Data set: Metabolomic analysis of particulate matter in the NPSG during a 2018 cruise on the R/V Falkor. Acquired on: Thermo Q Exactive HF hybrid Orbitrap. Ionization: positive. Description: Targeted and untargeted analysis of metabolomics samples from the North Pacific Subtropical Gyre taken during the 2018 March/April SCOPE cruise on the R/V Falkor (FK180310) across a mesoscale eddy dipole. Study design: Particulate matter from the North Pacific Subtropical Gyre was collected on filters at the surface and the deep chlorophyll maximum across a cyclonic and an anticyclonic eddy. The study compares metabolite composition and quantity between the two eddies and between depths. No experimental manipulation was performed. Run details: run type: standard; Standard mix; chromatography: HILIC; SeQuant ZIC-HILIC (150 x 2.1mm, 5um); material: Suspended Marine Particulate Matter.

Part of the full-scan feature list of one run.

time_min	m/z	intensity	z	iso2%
4.68	378.249	5.3e4	-	-
4.68	226.144	4.4e4	-	-
4.71	357.190	4.9e4	-	-
4.71	299.185	4.8e4	-	-
4.71	344.207	4.3e4	-	-
4.71	137.071	4.2e4	-	-
4.73	153.127	5.2e4	-	-
4.74	438.270	5.3e4	-	-
4.74	185.154	5.1e4	-	-
4.74	285.133	4.9e4	-	-
4.74	362.181	3.9e4	-	-
4.76	214.144	5.7e4	-	-
4.76	327.180	5.5e4	-	-
4.76	346.186	5.3e4	-	-
4.76	335.189	5.0e4	-	-
4.76	331.175	4.6e4	-	-
4.77	243.207	6.0e4	-	-
4.77	101.026	5.2e4	-	-
4.77	156.049	5.1e4	-	-
4.77	158.015	4.7e4	-	-
4.79	215.106	1.1e5	-	-
4.79	264.181	4.9e4	-	-
4.79	179.143	4.6e4	-	-
4.79	192.138	4.3e4	-	-
4.79	193.134	4.2e4	-	-
4.80	160.097	1.6e5	-	-
4.80	269.107	1.6e5	-	-
4.80	95.050	7.2e4	-	-
4.80	168.088	4.3e4	-	-
4.80	225.123	3.9e4	-	-
4.80	95.546	3.9e4	-	-
4.82	176.092	4.8e4	-	-
4.83	256.263	5.2e4	-	-
4.83	207.124	4.3e4	-	-
4.83	265.144	4.0e4	-	-
4.85	159.065	9.7e4	-	-
4.85	434.238	5.4e4	-	-
4.85	96.045	4.6e4	-	-
4.86	343.150	6.7e4	-	-
4.86	154.123	5.3e4	-	-
4.86	279.159	4.1e4	-	-
4.86	102.067	4.1e4	-	-
4.86	159.117	3.9e4	-	-
4.89	133.084	6.2e4	-	-
4.89	316.212	4.8e4	-	-
4.89	217.309	4.7e4	-	-
4.89	289.165	4.5e4	-	-
4.91	225.149	5.4e4	-	-
4.91	360.238	4.8e4	-	-
4.91	64.016	4.7e4	-	-
4.91	183.160	4.3e4	-	-
4.91	434.275	4.1e4	-	-
4.91	226.144	4.1e4	-	-
4.92	114.055	1.4e5	-	-
4.92	182.108	5.5e4	-	-
4.92	275.149	4.7e4	-	-
4.92	203.092	4.5e4	-	-
4.92	227.018	4.4e4	-	-
4.92	124.004	4.3e4	-	-
4.92	137.107	4.1e4	-	-
4.94	134.090	9.5e4	-	-
4.94	105.074	5.1e4	-	-
4.95	180.096	6.1e4	-	-
4.95	329.196	3.9e4	-	-
4.97	95.049	7.9e4	-	-
4.97	313.143	6.4e4	-	-
4.97	150.103	6.4e4	-	-
4.97	235.075	5.7e4	-	-
4.97	113.096	5.2e4	-	-
4.98	130.159	1.9e5	-	-
4.98	135.097	6.8e4	-	-
4.98	196.004	4.7e4	-	-
4.98	154.098	4.0e4	-	-
5.00	148.087	5.8e4	-	-
5.00	253.180	5.1e4	-	-
5.00	228.131	5.0e4	-	-
5.00	101.026	3.9e4	-	-
5.01	207.138	4.5e4	-	-
5.01	85.077	4.2e4	-	-
5.03	95.049	8.1e4	-	-
5.04	244.191	4.2e4	-	-
5.06	220.118	5.4e4	-	-
5.06	168.044	5.4e4	-	-
5.06	103.051	5.3e4	-	-
5.07	134.118	5.1e4	-	-
5.07	214.144	4.9e4	-	-
5.07	167.143	4.5e4	-	-
5.07	183.113	4.2e4	-	-
5.09	139.098	7.4e4	-	-
5.09	287.149	5.4e4	-	-
5.09	130.967	4.9e4	-	-
5.09	414.989	4.5e4	-	-
5.09	226.107	4.4e4	-	-
5.10	260.161	4.9e4	-	-
5.12	165.062	5.6e4	-	-
5.13	112.084	4.8e4	-	-
5.13	275.091	4.5e4	-	-
5.15	203.049	4.9e4	-	-
5.15	360.238	4.9e4	-	-
5.17	290.269	4.3e4	-	-
5.18	199.181	8.7e4	-	-
5.18	346.186	5.2e4	-	-
5.20	125.090	4.0e4	-	-
5.21	142.086	4.1e4	-	-
5.23	158.118	2.0e5	-	-
5.23	192.123	1.4e5	-	-
5.23	131.049	6.0e4	-	-
5.23	196.097	4.7e4	-	-
5.23	251.164	4.4e4	-	-
5.26	94.547	1.6e5	-	-
5.26	112.062	7.9e4	-	-
5.26	96.081	5.2e4	-	-
5.26	97.040	5.2e4	-	-
5.26	165.008	4.4e4	-	-
5.26	357.190	4.3e4	-	-
5.26	137.082	4.2e4	-	-
5.27	270.109	1.9e5	-	-
5.27	416.067	1.5e5	-	-
5.27	384.097	1.1e5	-	-
5.27	149.060	9.5e4	-	-
5.27	174.137	8.5e4	-	-
5.27	107.050	8.3e4	-	-
5.27	311.135	6.0e4	-	-
5.27	96.056	5.5e4	-	-
5.27	272.149	5.3e4	-	-
5.27	378.249	4.8e4	-	-
5.27	137.107	4.4e4	-	-
5.27	207.138	4.0e4	-	-
5.27	240.123	4.0e4	-	-
5.29	95.050	7.3e4	-	-
5.29	195.081	6.3e4	-	-
5.29	85.077	5.5e4	-	-
5.29	259.118	4.8e4	-	-
5.29	221.117	4.7e4	-	-
5.29	165.063	4.6e4	-	-
5.29	129.066	4.5e4	-	-
5.30	144.081	7.2e4	-	-
5.32	186.113	1.8e5	-	-
5.32	108.056	6.8e4	-	-
5.32	106.066	5.5e4	-	-
5.32	253.180	5.2e4	-	-
5.32	346.186	4.2e4	-	-
5.32	234.077	4.0e4	-	-
5.33	229.082	6.5e4	-	-
5.33	413.987	6.4e4	-	-
5.33	136.076	4.6e4	-	-
5.33	300.191	4.4e4	-	-
5.35	70.066	1.1e5	-	-
5.35	178.123	5.0e4	-	-
5.35	125.090	4.6e4	-	-
5.35	163.033	4.0e4	-	-
5.36	302.160	8.5e4	-	-
5.36	340.072	7.0e4	-	-
5.36	269.075	5.8e4	-	-
5.36	128.131	5.1e4	-	-
5.36	84.045	4.8e4	-	-
5.36	331.175	4.3e4	-	-
5.39	396.223	5.8e4	-	-
5.41	244.191	4.1e4	-	-
5.42	91.089	1.5e5	-	-
5.42	155.082	4.1e4	-	-
5.42	127.050	4.1e4	-	-
5.42	404.264	3.9e4	-	-
5.44	398.125	2.5e5	-	-
5.44	443.020	2.2e5	-	-
5.44	445.018	9.4e4	-	-
5.44	165.127	6.1e4	-	-
5.44	280.176	5.9e4	-	-
5.44	325.201	5.8e4	-	-
5.44	189.113	5.2e4	-	-
5.44	223.097	4.9e4	-	-
5.44	275.149	4.5e4	-	-
5.44	228.160	4.2e4	-	-
5.44	167.143	4.2e4	-	-
5.45	311.185	6.0e4	-	-
5.45	308.207	5.9e4	-	-
5.45	315.301	5.4e4	-	-
5.45	275.091	5.2e4	-	-
5.45	228.131	4.7e4	-	-
5.45	346.186	4.5e4	-	-
5.45	225.123	4.4e4	-	-
5.45	113.096	4.4e4	-	-
5.45	335.189	4.2e4	-	-
5.45	136.022	4.2e4	-	-
5.47	185.154	5.2e4	-	-
5.47	357.191	4.6e4	-	-
5.47	129.066	4.4e4	-	-
5.50	232.118	2.5e5	-	-
5.50	188.092	8.1e4	-	-
5.50	95.049	6.6e4	-	-
5.50	172.133	4.5e4	-	-
5.51	91.098	7.7e4	-	-
5.51	159.028	6.5e4	-	-
5.51	251.164	4.7e4	-	-
5.51	216.086	4.6e4	-	-
5.51	96.045	4.5e4	-	-
5.51	448.254	4.2e4	-	-
5.53	88.051	6.2e4	-	-
5.56	113.054	1.1e5	-	-
5.56	138.049	8.7e4	-	-
